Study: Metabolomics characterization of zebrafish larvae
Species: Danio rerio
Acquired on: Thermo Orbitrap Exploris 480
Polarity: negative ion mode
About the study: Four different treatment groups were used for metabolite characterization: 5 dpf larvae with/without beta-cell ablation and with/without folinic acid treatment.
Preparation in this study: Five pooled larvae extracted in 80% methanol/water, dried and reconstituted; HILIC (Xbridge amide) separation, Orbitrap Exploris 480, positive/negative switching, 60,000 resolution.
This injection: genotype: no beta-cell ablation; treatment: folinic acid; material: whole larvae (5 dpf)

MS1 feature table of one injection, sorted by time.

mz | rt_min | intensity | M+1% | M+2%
309.019 | 6.45 | 5.9e4 | - | -
117.929 | 6.45 | 5.4e4 | - | -
180.082 | 6.46 | 6.3e4 | - | -
115.004 | 6.47 | 2.6e5 | - | -
187.072 | 6.48 | 4.1e5 | 7 | -
132.868 | 6.48 | 2.5e5 | - | -
196.090 | 6.48 | 2.2e5 | - | -
211.002 | 6.48 | 9.0e4 | - | -
136.863 | 6.48 | 8.2e4 | - | -
276.079 | 6.49 | 3.5e5 | - | -
346.089 | 6.49 | 2.9e5 | 12 | -
123.902 | 6.49 | 2.4e5 | - | -
134.865 | 6.49 | 1.8e5 | - | -
300.135 | 6.49 | 1.8e5 | - | -
244.130 | 6.49 | 9.6e4 | - | -
271.087 | 6.49 | 9.1e4 | - | -
216.015 | 6.49 | 6.9e4 | - | -
299.098 | 6.49 | 5.8e4 | - | -
290.945 | 6.51 | 5.4e5 | 15 | -
281.095 | 6.51 | 4.0e5 | - | -
295.049 | 6.52 | 3.2e5 | 8 | -
274.950 | 6.52 | 1.9e5 | 19 | -
125.900 | 6.52 | 1.3e5 | - | -
367.052 | 6.52 | 7.1e4 | - | -
312.056 | 6.52 | 6.6e4 | - | -
312.076 | 6.52 | 6.3e4 | - | -
142.999 | 6.54 | 4.8e5 | 11 | -
226.012 | 6.54 | 3.2e5 | 10 | 28
228.000 | 6.54 | 2.4e5 | - | -
254.015 | 6.54 | 2.4e5 | - | -
112.988 | 6.54 | 1.1e5 | - | -
351.057 | 6.54 | 8.8e4 | - | -
280.093 | 6.54 | 7.3e4 | - | -
88.004 | 6.55 | 4.2e5 | - | -
190.036 | 6.55 | 5.4e4 | - | -
177.029 | 6.56 | 1.8e5 | - | -
218.030 | 6.56 | 1.7e5 | - | -
151.040 | 6.56 | 1.7e5 | - | -
236.005 | 6.56 | 9.6e4 | - | -
294.064 | 6.56 | 7.9e4 | 32 | -
323.073 | 6.56 | 6.5e4 | - | -
133.016 | 6.57 | 3.1e5 | - | -
271.106 | 6.57 | 2.2e5 | - | -
376.122 | 6.57 | 1.5e5 | - | -
160.044 | 6.57 | 1.3e5 | - | -
217.119 | 6.57 | 1.2e5 | - | -
758.208 | 6.57 | 7.2e4 | - | -
301.092 | 6.57 | 6.4e4 | - | -
387.113 | 6.58 | 3.9e5 | 25 | -
258.071 | 6.58 | 1.4e5 | - | -
179.040 | 6.58 | 1.1e5 | - | -
502.157 | 6.59 | 4.9e5 | 24 | -
355.162 | 6.59 | 2.5e5 | 17 | -
152.124 | 6.59 | 1.3e5 | - | -
88.004 | 6.60 | 4.0e5 | - | -
210.088 | 6.60 | 3.6e5 | 10 | -
304.034 | 6.60 | 1.1e5 | - | -
242.991 | 6.60 | 6.7e4 | - | -
300.077 | 6.60 | 5.9e4 | - | -
233.093 | 6.62 | 1.2e5 | - | -
203.069 | 6.62 | 7.3e4 | - | -
125.024 | 6.63 | 5.4e4 | - | -
139.026 | 6.65 | 3.5e5 | - | -
273.109 | 6.65 | 2.5e5 | - | -
299.071 | 6.65 | 2.1e5 | - | -
357.082 | 6.65 | 1.2e5 | - | -
819.384 | 6.65 | 1.0e5 | 116 | -
204.080 | 6.65 | 1.0e5 | - | -
285.086 | 6.65 | 1.0e5 | - | -
419.118 | 6.65 | 9.4e4 | - | -
400.115 | 6.65 | 5.9e4 | - | -
202.091 | 6.65 | 5.5e4 | - | -
271.070 | 6.66 | 1.7e5 | - | -
344.040 | 6.66 | 1.3e5 | - | -
154.026 | 6.66 | 1.2e5 | - | -
462.151 | 6.66 | 1.2e5 | 25 | -
216.114 | 6.66 | 8.6e4 | - | -
429.154 | 6.66 | 7.6e4 | - | -
408.104 | 6.66 | 5.9e4 | - | -
231.078 | 6.66 | 5.6e4 | - | -
415.123 | 6.67 | 2.9e5 | 19 | -
237.076 | 6.67 | 1.6e5 | - | -
183.029 | 6.67 | 1.0e5 | - | -
304.066 | 6.67 | 9.3e4 | - | -
407.172 | 6.67 | 8.9e4 | - | -
358.119 | 6.67 | 7.7e4 | - | -
441.100 | 6.67 | 7.7e4 | - | -
810.374 | 6.67 | 6.8e4 | 83 | -
473.165 | 6.68 | 4.2e5 | 24 | -
495.147 | 6.68 | 1.2e5 | - | -
171.030 | 6.68 | 1.0e5 | - | -
290.020 | 6.68 | 1.0e5 | - | -
294.038 | 6.68 | 9.1e4 | - | -
225.057 | 6.68 | 7.8e4 | - | -
172.994 | 6.68 | 6.2e4 | - | -
368.161 | 6.68 | 6.0e4 | - | -
243.068 | 6.69 | 2.8e5 | - | -
272.056 | 6.69 | 1.8e5 | - | -
159.066 | 6.69 | 1.8e5 | - | -
173.082 | 6.69 | 1.1e5 | - | -
